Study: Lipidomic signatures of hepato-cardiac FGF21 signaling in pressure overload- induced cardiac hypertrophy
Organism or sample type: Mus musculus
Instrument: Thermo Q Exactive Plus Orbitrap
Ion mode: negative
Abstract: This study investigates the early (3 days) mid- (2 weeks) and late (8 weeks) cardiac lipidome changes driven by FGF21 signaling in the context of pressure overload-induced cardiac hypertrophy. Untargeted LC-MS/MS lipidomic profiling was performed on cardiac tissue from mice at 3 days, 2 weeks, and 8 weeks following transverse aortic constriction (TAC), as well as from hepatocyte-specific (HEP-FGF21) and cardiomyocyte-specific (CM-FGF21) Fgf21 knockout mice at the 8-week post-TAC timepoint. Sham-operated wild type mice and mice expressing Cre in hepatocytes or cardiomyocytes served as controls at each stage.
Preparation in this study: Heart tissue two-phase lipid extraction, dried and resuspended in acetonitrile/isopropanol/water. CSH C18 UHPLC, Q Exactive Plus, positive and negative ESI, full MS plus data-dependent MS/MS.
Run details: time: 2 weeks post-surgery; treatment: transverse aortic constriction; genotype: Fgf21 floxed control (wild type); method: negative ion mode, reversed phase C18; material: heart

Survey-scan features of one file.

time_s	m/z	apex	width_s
302	685.519	6.8e4	5
302	271.001	6.7e4	40
303	314.861	1.2e5	18
303	230.988	8.3e4	3
303	657.057	7.1e4	41
304	268.986	8.8e4	52
304	341.858	3.3e5	33
304	373.011	1.5e5	39
304	772.495	1.3e5	8
304	392.839	7.1e4	36
304	894.481	6.5e4	7
304	710.478	6.5e4	7
305	716.467	1.1e5	13
305	245.004	9.0e4	35
306	907.536	3.3e5	8
306	804.499	2.1e5	8
306	914.593	9.5e4	8
306	230.988	8.8e4	5
306	749.546	2.7e5	7
306	369.000	9.7e4	94
306	187.977	9.2e4	12
307	773.526	2.0e5	7
307	773.497	7.8e4	7
307	1047.492	6.5e4	6
307	298.866	6.5e4	19
308	858.566	1.9e5	12
308	235.000	1.5e5	20
308	871.445	9.0e4	7
309	778.504	1.1e5	7
310	997.476	1.5e5	13
310	704.467	8.0e4	7
310	222.884	6.9e4	14
310	806.499	3.2e5	11
310	859.570	9.9e4	10
310	746.478	9.0e4	7
310	788.525	8.9e4	12
310	200.850	6.9e4	12
311	230.988	8.1e4	7
311	996.477	7.1e4	13
312	731.488	9.5e4	10
312	320.998	9.1e4	55
312	212.997	8.8e4	8
313	786.509	1.6e5	8
315	908.583	3.7e5	8
315	198.864	3.2e5	11
315	748.514	2.3e5	12
315	259.901	2.0e5	12
315	401.881	1.0e5	9
316	916.572	1.0e5	4
316	960.443	9.6e4	6
316	431.016	7.1e4	37
316	212.997	8.8e4	5
316	207.004	8.5e4	94
317	413.026	6.5e4	38
317	226.994	1.6e5	47
317	297.163	8.7e4	7
317	782.535	8.0e4	16
317	358.996	7.9e4	66
317	180.991	6.7e4	53
318	890.593	8.0e4	5
319	340.860	1.3e5	5
319	812.546	1.2e5	6
319	531.027	7.4e4	28
319	399.027	6.8e4	16
319	269.006	6.5e4	39
319	1022.492	2.7e5	16
319	245.004	9.3e4	6
319	513.036	7.1e4	24
319	625.050	6.9e4	34
319	347.014	6.7e4	13
320	814.518	1.9e5	4
320	200.997	1.4e5	81
320	158.892	9.2e4	10
320	661.032	7.5e4	51
321	533.042	1.2e5	26
321	545.043	8.2e4	26
321	515.052	8.0e4	27
321	617.026	7.7e4	12
321	477.018	7.0e4	50
321	665.044	6.6e4	41
321	988.538	3.7e5	11
321	828.519	2.6e5	8
321	763.513	1.5e5	6
321	411.010	9.3e4	9
321	301.012	8.3e4	35
321	287.033	8.1e4	22
321	315.008	8.0e4	114
321	797.535	7.8e4	15
321	289.012	7.8e4	62
321	195.006	7.2e4	5
321	579.064	6.7e4	7
322	942.549	1.8e5	14
322	796.514	1.2e5	8
322	517.031	9.9e4	39
322	201.940	9.1e4	18
322	180.972	8.9e4	43
322	200.939	8.5e4	8
322	505.032	8.3e4	5
322	203.940	7.9e4	6
322	521.024	7.8e4	8
